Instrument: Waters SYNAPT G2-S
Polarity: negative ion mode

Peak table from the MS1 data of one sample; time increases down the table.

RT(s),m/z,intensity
429,413.210,1.8e4
429,425.174,1.0e4
429,389.174,9.9e3
429,439.189,6.4e3
429,343.171,4.8e3
429,455.220,4.6e3
432,369.168,3.2e5
432,607.334,1.2e4
432,463.245,4.4e3
432,304.154,3.7e3
432,421.219,3.4e3
436,471.232,6.8e4
436,563.271,1.4e4
436,511.244,1.4e4
436,448.298,1.3e4
436,224.060,8.3e3
436,553.289,8.1e3
436,410.193,5.8e3
436,443.220,3.9e3
436,439.150,2.9e3
441,446.283,4.3e4
441,467.255,4.8e3
441,414.214,4.4e3
441,445.270,3.5e3
441,499.280,2.7e3
444,489.261,3.7e4
444,359.165,5.0e3
444,611.367,3.4e3
444,395.164,2.4e3
449,567.306,1.4e4
449,441.205,1.0e4
449,415.227,2.2e3
453,512.259,2.5e5
453,395.201,1.8e4
453,227.127,1.6e4
453,535.243,9.1e3
453,463.187,2.8e3
453,602.225,2.7e3
457,373.180,5.8e3
457,551.294,4.8e3
457,381.222,2.6e3
461,397.180,3.3e3
461,455.256,2.8e3
464,325.180,2.7e4
464,293.175,6.7e3
469,288.616,4.4e3
472,397.217,1.6e4
477,411.196,3.5e4
477,175.024,4.1e3
477,113.024,2.6e3
489,447.231,1.3e4
492,455.239,9.3e3
500,315.250,3.7e3
513,265.145,2.7e3
548,339.195,2.0e4
548,299.255,1.1e4
556,311.197,3.6e4
569,194.904,2.3e3
573,116.928,1.8e4
573,117.928,2.3e3
576,327.122,3.0e4
576,299.255,2.4e3
598,144.923,3.8e3
601,100.933,6.6e3
609,355.153,1.1e4
609,381.168,7.6e3
613,265.145,2.3e4
626,297.149,4.9e3
646,383.183,8.4e3
730,321.170,4.3e3
766,311.165,1.6e4
766,309.170,3.1e3
786,134.894,3.0e3
794,348.890,2.6e3
797,248.958,3.1e4
797,112.986,2.7e4
797,180.972,1.1e4
797,264.932,5.7e3
797,484.862,5.0e3
797,704.793,5.0e3
797,788.752,4.3e3
797,416.876,3.8e3
797,636.806,3.7e3
797,568.821,3.4e3
806,102.933,2.3e3
814,116.928,3.5e4
817,280.619,3.2e3
826,145.930,1.5e4
826,235.924,7.8e3
826,352.849,5.5e3
826,101.941,5.3e3
829,239.901,9.0e3
829,195.912,3.8e3
829,420.835,3.3e3
829,356.826,2.5e3
834,151.923,3.3e3
